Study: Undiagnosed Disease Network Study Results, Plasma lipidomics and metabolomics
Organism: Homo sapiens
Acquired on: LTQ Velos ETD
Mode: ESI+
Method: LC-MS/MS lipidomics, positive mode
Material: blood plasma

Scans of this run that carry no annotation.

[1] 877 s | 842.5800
(209.205,117)
(246.855,163)
(262.748,158)
(346.339,136)
(381.333,306)
(411.026,257)
(489.492,156)
(492.353,167)
(517.138,182)
(534.375,391)
(556.002,182)
(556.663,239)
(563.587,402)
(586.292,225)
(598.491,178)
(624.275,179)
(636.468,209)
(640.590,396)
(645.289,540)
(654.439,154)
(655.281,227)
(704.889,133)
(712.654,500)
(739.498,120)
(747.469,159)
(760.678,294)
(782.519,272)
(784.126,337)
(796.497,117)
(797.279,130)
(806.171,258)
(806.774,144)
(807.671,156)
(824.622,1000)
(825.497,160)
(826.355,184)

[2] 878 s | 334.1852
(99.129,298)
(101.031,374)
(109.046,222)
(111.137,219)
(113.155,264)
(115.139,257)
(123.119,196)
(125.115,81)
(131.104,83)
(139.149,68)
(141.078,139)
(143.114,73)
(149.016,196)
(157.013,259)
(165.115,76)
(167.110,129)
(169.174,343)
(171.175,355)
(180.119,64)
(181.124,52)
(185.134,46)
(211.109,68)
(213.153,66)
(215.194,193)
(241.182,76)
(246.015,63)
(257.185,77)
(274.267,175)
(276.187,96)
(288.220,68)
(289.100,88)
(290.196,85)
(292.223,51)
(299.297,245)
(316.209,767)
(317.184,1000)

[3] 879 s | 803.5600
(184.073,1000)
(185.077,89)
(219.174,252)
(220.177,180)
(221.180,51)

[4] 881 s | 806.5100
(241.170,59)
(370.176,454)
(588.398,1000)
(589.499,21)
(788.666,27)
(789.581,24)

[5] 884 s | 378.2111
(97.107,293)
(99.113,535)
(101.131,217)
(109.130,121)
(113.116,225)
(115.053,446)
(123.078,287)
(129.140,75)
(135.074,104)
(139.153,108)
(141.135,251)
(151.152,111)
(155.131,114)
(155.960,86)
(157.106,472)
(159.155,134)
(167.150,70)
(181.137,117)
(203.233,80)
(231.283,103)
(248.254,249)
(251.097,91)
(287.321,89)
(290.277,117)
(301.345,94)
(311.327,84)
(318.243,215)
(319.243,75)
(332.300,126)
(333.374,75)
(334.291,69)
(342.023,91)
(343.272,179)
(359.384,183)
(360.267,971)
(361.264,1000)

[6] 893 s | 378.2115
(93.038,78)
(95.123,167)
(97.128,353)
(99.063,514)
(101.081,268)
(111.119,210)
(113.121,429)
(115.047,419)
(123.084,261)
(125.020,57)
(137.143,160)
(141.089,260)
(143.165,71)
(151.124,60)
(157.010,281)
(159.074,114)
(171.157,73)
(203.253,80)
(229.211,72)
(231.083,97)
(248.204,304)
(278.293,78)
(279.217,64)
(287.221,66)
(290.295,117)
(300.290,49)
(302.284,52)
(310.960,65)
(318.057,240)
(319.196,59)
(320.295,126)
(333.313,61)
(343.361,122)
(350.131,54)
(360.282,1000)
(361.214,566)

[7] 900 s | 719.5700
(184.038,1000)
(463.353,64)
(465.384,29)
(589.472,50)
(659.563,25)
(661.637,32)
(701.674,942)
(702.547,32)

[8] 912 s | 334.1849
(95.133,86)
(99.123,268)
(101.054,330)
(109.072,181)
(111.146,55)
(113.090,307)
(115.134,203)
(123.131,209)
(125.150,73)
(131.046,97)
(135.177,49)
(139.082,89)
(141.034,49)
(147.184,60)
(149.110,238)
(155.170,77)
(157.156,227)
(163.207,124)
(167.157,165)
(169.156,347)
(171.178,272)
(183.217,65)
(202.209,51)
(204.238,77)
(205.200,61)
(209.066,46)
(215.231,184)
(257.245,92)
(271.211,87)
(274.286,82)
(288.302,66)
(298.177,123)
(299.207,195)
(306.288,81)
(316.200,914)
(317.140,1000)

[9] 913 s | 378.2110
(99.052,537)
(101.139,179)
(108.971,114)
(113.072,368)
(115.046,553)
(123.124,234)
(124.145,72)
(125.144,168)
(127.160,72)
(141.138,193)
(155.156,102)
(157.163,484)
(159.121,95)
(171.195,74)
(181.180,76)
(195.248,138)
(203.246,62)
(227.250,74)
(231.251,95)
(248.249,277)
(249.191,59)
(262.112,55)
(266.014,127)
(287.271,56)
(289.208,88)
(295.178,68)
(318.067,290)
(319.327,91)
(320.306,63)
(327.359,73)
(331.337,56)
(343.294,185)
(350.200,69)
(359.305,263)
(360.239,1000)
(361.269,675)

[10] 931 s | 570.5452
(121.064,38)
(123.084,49)
(135.126,71)
(149.168,58)
(153.142,30)
(163.172,28)
(225.204,463)
(254.279,191)
(271.299,67)
(272.311,1000)
(311.332,44)
(328.351,173)
(371.309,35)
(496.562,170)
(514.559,43)
(535.404,43)
(552.498,63)
(553.447,349)

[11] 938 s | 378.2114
(83.110,85)
(85.109,127)
(97.019,515)
(98.974,758)
(101.102,267)
(113.120,465)
(115.063,343)
(121.047,79)
(123.153,344)
(124.030,79)
(125.103,149)
(131.125,115)
(137.109,249)
(139.181,154)
(142.139,83)
(155.182,103)
(157.116,480)
(159.164,77)
(171.191,147)
(173.208,81)
(195.201,138)
(230.981,170)
(248.265,269)
(289.224,112)
(318.112,121)
(319.198,236)
(325.372,74)
(327.134,139)
(334.398,79)
(342.243,156)
(343.104,254)
(359.297,252)
(360.267,958)
(361.275,1000)
(369.278,625)
(369.883,194)

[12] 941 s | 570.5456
(121.070,46)
(123.098,46)
(135.086,83)
(137.146,42)
(149.104,66)
(151.200,31)
(207.172,41)
(225.219,432)
(254.276,185)
(272.313,1000)
(328.352,145)
(496.661,145)
(535.448,33)
(552.548,41)
(553.466,171)

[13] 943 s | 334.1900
(97.108,280)
(98.988,209)
(101.139,521)
(109.056,222)
(111.127,254)
(114.969,267)
(123.144,149)
(124.084,74)
(131.062,101)
(139.086,68)
(141.167,59)
(149.083,262)
(153.002,72)
(155.124,64)
(157.158,155)
(166.061,100)
(167.087,197)
(169.096,265)
(171.140,322)
(173.077,86)
(185.036,60)
(187.132,134)
(215.131,224)
(233.206,61)
(263.000,62)
(267.140,69)
(271.215,75)
(273.320,61)
(274.189,308)
(283.090,71)
(288.312,165)
(292.307,62)
(299.232,351)
(306.235,61)
(316.220,655)
(317.182,1000)

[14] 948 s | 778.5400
(184.014,1000)
(207.929,145)
(570.670,44)
(571.615,39)
(592.588,32)
(593.594,25)
(594.629,28)
(679.729,40)
(690.577,87)
(691.588,52)
(717.476,40)
(718.539,207)
(719.530,97)
(760.730,59)

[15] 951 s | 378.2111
(97.068,333)
(99.109,501)
(101.134,160)
(109.123,94)
(111.131,173)
(113.135,348)
(115.122,423)
(123.144,268)
(125.134,97)
(137.166,147)
(139.123,104)
(141.137,231)
(155.156,124)
(157.110,387)
(191.226,52)
(195.216,163)
(231.208,84)
(248.222,328)
(251.146,52)
(273.084,50)
(276.268,57)
(289.356,67)
(290.227,80)
(301.182,64)
(318.228,251)
(319.291,77)
(320.397,65)
(327.265,82)
(332.020,74)
(336.286,79)
(343.115,312)
(347.112,50)
(359.282,296)
(360.325,1000)
(361.245,447)
(369.361,52)

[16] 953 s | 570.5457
(123.139,45)
(135.121,95)
(137.155,47)
(149.159,56)
(153.177,30)
(207.239,35)
(225.252,459)
(272.336,1000)
(328.407,138)
(513.249,69)
(514.374,315)
(552.783,30)
(553.498,97)

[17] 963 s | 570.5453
(123.158,39)
(135.124,82)
(137.127,41)
(149.122,59)
(151.153,33)
(225.241,428)
(272.342,1000)
(328.374,134)
(496.602,136)
(514.583,33)
(553.503,39)

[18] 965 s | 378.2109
(97.125,373)
(101.087,141)
(113.111,226)
(123.124,242)
(131.124,47)
(133.113,45)
(141.168,280)
(142.182,128)
(157.106,362)
(171.175,111)
(191.208,64)
(193.238,53)
(195.231,94)
(203.206,65)
(205.149,57)
(219.221,74)
(227.134,74)
(231.190,103)
(243.251,73)
(248.293,337)
(269.120,48)
(273.270,70)
(289.286,56)
(290.316,47)
(318.282,221)
(319.390,42)
(320.382,83)
(327.303,85)
(334.401,63)
(336.294,76)
(342.232,124)
(343.248,111)
(349.274,195)
(359.313,196)
(360.318,1000)
(361.193,849)

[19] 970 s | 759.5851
(184.079,436)
(281.117,448)
(299.097,145)
(325.153,130)
(341.126,262)
(381.255,131)
(383.206,139)
(429.140,193)
(430.242,228)
(455.314,131)
(459.442,129)
(469.275,182)
(502.919,396)
(504.133,469)
(505.081,278)
(513.347,144)
(515.385,139)
(527.468,149)
(571.461,187)
(572.531,143)
(574.800,168)
(618.706,172)
(629.539,673)
(635.621,928)
(671.475,177)
(685.555,198)
(699.617,837)
(700.592,750)
(701.558,432)
(713.787,160)
(715.576,188)
(723.651,194)
(724.669,262)
(740.568,213)
(741.630,1000)
(742.546,335)

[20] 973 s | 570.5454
(121.156,51)
(123.161,58)
(135.177,71)
(137.094,49)
(149.120,35)
(151.196,39)
(163.181,32)
(225.191,448)
(254.298,172)
(271.329,73)
(272.320,1000)
(283.280,26)
(328.363,169)
(496.587,103)
(514.489,28)
(552.424,44)
(553.434,241)
(561.806,28)

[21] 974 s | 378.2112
(97.044,468)
(101.043,306)
(113.074,360)
(115.082,342)
(131.142,86)
(137.143,139)
(141.178,207)
(155.092,166)
(157.098,499)
(159.156,114)
(183.162,57)
(191.155,125)
(195.186,173)
(217.060,63)
(231.274,79)
(248.264,429)
(250.249,73)
(258.100,85)
(287.184,57)
(290.256,127)
(295.359,67)
(300.883,130)
(302.160,94)
(304.369,56)
(315.247,85)
(318.271,259)
(320.286,132)
(327.218,66)
(334.129,127)
(343.285,244)
(350.181,75)
(356.133,127)
(360.325,1000)
(361.207,542)
(363.106,64)

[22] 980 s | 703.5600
(184.063,1000)
(185.044,204)
(186.162,38)
(684.616,110)
(685.649,54)

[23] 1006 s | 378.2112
(93.127,164)
(97.126,418)
(99.056,436)
(109.118,110)
(110.149,67)
(111.152,342)
(113.044,441)
(115.052,442)
(122.997,309)
(125.072,84)
(137.126,102)
(139.134,98)
(141.089,254)
(142.164,131)
(155.101,88)
(157.077,472)
(159.124,137)
(171.168,98)
(195.185,148)
(213.116,66)
(220.210,70)
(231.077,102)
(248.233,219)
(290.249,156)
(295.046,82)
(301.283,87)
(304.323,69)
(311.383,81)
(318.186,477)
(319.225,68)
(321.279,71)
(332.353,100)
(343.346,228)
(359.408,257)
(360.339,1000)
(361.247,871)

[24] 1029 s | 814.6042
(94.017,42)
(133.847,41)
(146.982,259)
(148.807,39)
(157.810,46)
(158.963,49)
(158.982,41)
(184.073,1000)
(306.255,57)
(414.848,57)
(518.005,49)
(525.370,45)
(587.677,45)
(609.485,124)
(629.641,42)
(631.468,886)
(681.037,46)
(735.515,43)
(739.709,42)
(755.459,139)
(799.869,45)

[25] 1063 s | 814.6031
(502.488,132)
(503.464,48)
(504.392,66)
(524.414,29)
(627.618,113)
(628.657,169)
(629.648,1000)
(673.026,220)
(673.742,380)
(674.493,44)
(754.503,34)
(755.677,56)
(756.662,755)
(796.836,20)

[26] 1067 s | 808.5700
(184.079,1000)
(185.041,161)
(624.572,34)
(747.701,73)
(748.619,325)
(749.640,67)

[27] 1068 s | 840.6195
(184.209,49)
(478.064,23)
(502.597,67)
(505.450,24)
(570.412,38)
(650.758,23)
(652.812,20)
(653.745,38)
(654.695,44)
(655.684,322)
(657.602,211)
(664.470,23)
(699.626,41)
(700.765,27)
(701.484,31)
(742.892,27)
(746.555,30)
(781.549,996)
(782.659,1000)
(796.869,29)
(797.706,25)
(804.563,59)
(805.654,33)
(808.854,55)
(822.683,154)
(823.640,49)
(828.636,35)

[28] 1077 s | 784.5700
(184.050,1000)
(185.077,158)
(724.587,107)
(725.589,47)

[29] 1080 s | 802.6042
(104.107,89)
(146.982,407)
(180.221,36)
(184.073,1000)
(185.077,70)
(262.051,39)
(267.953,41)
(282.039,69)
(313.268,43)
(444.218,773)
(445.223,204)
(455.187,37)
(502.333,58)
(503.290,141)
(593.172,46)
(597.483,115)
(604.639,43)
(618.523,125)
(619.467,860)
(652.433,125)
(682.446,233)
(683.453,144)
(743.457,63)
(770.331,40)

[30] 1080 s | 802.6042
(184.037,40)
(503.376,57)
(504.408,23)
(619.642,73)
(682.652,22)
(742.684,168)
(743.606,549)
(744.682,1000)
(759.644,31)
(767.640,22)
(783.716,22)
(784.616,35)
(785.748,20)

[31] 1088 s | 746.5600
(184.060,1000)
(185.046,230)
(186.042,62)
(362.256,48)
(621.559,116)
(622.548,252)
(728.607,40)
(729.610,40)
(746.563,96)

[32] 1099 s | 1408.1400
(685.668,25)
(686.671,29)
(703.739,861)
(704.640,1000)
(705.598,183)
(717.743,36)
(718.695,38)
(886.785,560)
(887.727,771)
(888.683,200)

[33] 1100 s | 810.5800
(124.999,35)
(184.073,1000)
(185.077,284)
(186.077,197)
(187.081,27)

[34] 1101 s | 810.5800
(184.071,1000)
(185.062,339)
(186.044,216)
(187.099,30)

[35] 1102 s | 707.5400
(184.073,1000)
(185.103,234)
(186.110,146)
(187.179,31)
(688.719,33)
(689.681,39)

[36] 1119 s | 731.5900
(184.090,1000)
(185.061,250)
(186.095,124)
(682.300,60)
(713.656,208)

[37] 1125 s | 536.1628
(147.065,115)
(149.045,628)
(167.055,94)
(221.084,140)
(223.063,110)
(225.042,62)
(239.094,56)
(281.050,1000)
(299.061,867)
(326.965,155)
(341.017,142)
(344.976,281)
(355.069,37)
(359.028,135)
(415.036,379)

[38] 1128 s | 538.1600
(147.065,166)
(149.045,1000)
(150.044,113)
(151.041,272)
(167.055,194)
(169.051,35)
(221.084,175)
(222.084,57)
(223.065,142)
(224.064,35)
(225.055,72)
(227.038,27)
(239.094,65)
(245.800,21)
(281.050,911)
(282.051,345)
(283.048,993)
(299.061,788)
(300.061,360)
(301.058,980)
(326.966,52)
(328.963,162)
(341.018,73)
(342.018,57)
(343.014,182)
(344.975,120)
(345.975,84)
(346.973,288)
(359.028,78)
(360.025,49)
(361.025,217)
(415.037,143)
(416.036,151)
(417.034,961)
(419.844,23)
(505.103,59)

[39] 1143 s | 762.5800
(125.000,34)
(184.073,1000)
(185.077,403)
(186.077,420)
(187.081,94)

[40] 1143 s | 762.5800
(184.065,1000)
(185.077,485)
(186.077,421)
(187.088,87)
